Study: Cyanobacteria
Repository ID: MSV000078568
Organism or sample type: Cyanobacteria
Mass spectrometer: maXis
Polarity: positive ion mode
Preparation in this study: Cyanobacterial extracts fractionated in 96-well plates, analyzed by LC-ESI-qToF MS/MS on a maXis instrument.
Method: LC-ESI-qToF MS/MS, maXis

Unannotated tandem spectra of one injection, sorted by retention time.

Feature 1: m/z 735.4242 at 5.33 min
206.116(8)
214.151(9)
234.110(19)
253.132(12)
276.250(8)
297.981(7)
299.134(9)
349.174(26)
350.173(8)
353.187(12)
510.256(15)
511.255(9)
524.366(8)
558.347(8)
574.325(16)
587.244(8)
650.284(9)
689.408(8)
694.402(10)
731.391(7)
732.447(9)
735.428(100)

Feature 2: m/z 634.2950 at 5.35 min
166.122(12)
180.052(12)
196.133(21)
203.105(13)
216.110(10)
226.085(19)
272.081(10)
296.186(14)
303.070(9)
361.189(12)
416.224(11)
434.269(12)
537.362(13)
566.574(9)
573.341(19)
575.340(10)
595.314(16)
596.320(10)
597.323(11)
631.301(100)
632.302(54)
634.301(33)

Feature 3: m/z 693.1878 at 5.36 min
110.097(31)
142.090(24)
164.107(27)
180.140(42)
184.041(26)
201.032(30)
202.079(21)
209.165(21)
224.130(26)
237.159(25)
277.154(19)
290.137(57)
290.211(38)
308.220(48)
395.079(22)
403.300(26)
417.235(29)
421.303(31)
621.137(36)
623.138(28)
679.440(25)
693.195(100)

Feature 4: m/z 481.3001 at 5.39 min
155.071(8)
159.022(9)
224.105(8)
231.998(8)
232.932(8)
301.064(10)
309.178(9)
326.977(8)
343.163(9)
343.198(9)
345.206(13)
346.241(10)
347.220(10)
367.020(8)
387.134(8)
390.155(9)
401.161(9)
463.372(8)
478.705(11)
479.137(10)
479.290(75)
481.303(100)

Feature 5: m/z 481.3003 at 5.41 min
111.115(5)
193.149(7)
223.070(5)
238.146(7)
253.092(6)
254.993(5)
269.094(6)
288.077(6)
289.122(5)
299.784(5)
305.149(6)
326.068(5)
343.202(6)
345.215(14)
346.226(7)
347.219(6)
368.191(7)
383.672(5)
431.127(6)
476.787(7)
479.286(52)
481.301(100)

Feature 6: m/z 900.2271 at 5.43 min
190.019(7)
271.179(7)
352.038(8)
403.123(9)
424.090(10)
427.091(8)
587.109(8)
595.079(12)
596.098(7)
648.426(12)
732.186(9)
794.214(8)
804.231(100)
805.234(45)
806.235(68)
807.240(10)
820.306(9)
864.257(35)
865.254(21)
866.259(15)
867.242(8)
900.236(69)

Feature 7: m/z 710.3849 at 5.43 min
184.137(11)
196.171(14)
212.132(14)
287.200(16)
296.161(15)
314.165(16)
343.188(13)
344.199(16)
361.199(13)
383.288(14)
411.243(13)
429.257(15)
439.239(11)
457.261(13)
502.324(12)
536.300(16)
545.322(15)
648.423(19)
677.176(12)
706.399(14)
707.401(26)
710.388(100)

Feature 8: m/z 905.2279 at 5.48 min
210.061(6)
359.161(5)
424.096(6)
426.096(11)
597.091(5)
732.171(5)
760.250(6)
762.239(5)
804.234(33)
805.237(30)
806.237(60)
807.239(25)
808.234(13)
864.259(9)
865.257(6)
866.253(16)
867.254(11)
900.239(5)
901.235(29)
902.232(100)
903.233(68)
905.227(14)

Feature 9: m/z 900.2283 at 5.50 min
403.129(5)
424.093(7)
595.091(3)
733.186(2)
760.240(3)
762.242(4)
790.217(5)
792.210(5)
804.237(73)
805.237(27)
806.236(32)
807.233(14)
808.227(5)
840.210(10)
841.210(3)
842.201(8)
864.255(20)
865.260(7)
866.252(14)
867.263(7)
868.255(2)
900.233(100)

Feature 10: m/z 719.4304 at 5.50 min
177.134(4)
180.141(4)
206.115(8)
308.227(4)
314.205(6)
330.202(5)
332.696(7)
348.213(5)
361.184(5)
383.292(4)
399.291(8)
443.289(24)
444.292(7)
538.183(4)
556.334(5)
558.350(35)
559.351(9)
571.374(4)
648.420(18)
649.424(7)
717.428(10)
719.437(100)

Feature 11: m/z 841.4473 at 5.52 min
149.092(2)
214.139(2)
340.234(2)
425.213(4)
426.214(3)
429.233(2)
439.152(2)
439.229(10)
487.186(2)
493.360(2)
605.969(2)
607.331(3)
648.424(3)
667.370(4)
719.737(2)
721.420(3)
734.156(2)
734.695(2)
783.358(2)
806.454(2)
835.451(2)
841.453(100)

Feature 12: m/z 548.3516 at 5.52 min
145.050(9)
146.061(9)
206.119(11)
209.133(9)
218.101(10)
220.940(9)
252.102(10)
299.144(9)
332.699(9)
333.190(10)
388.926(10)
400.282(14)
428.276(23)
429.282(11)
435.244(11)
460.309(11)
471.176(10)
497.675(10)
507.505(12)
516.325(15)
546.328(9)
548.355(100)
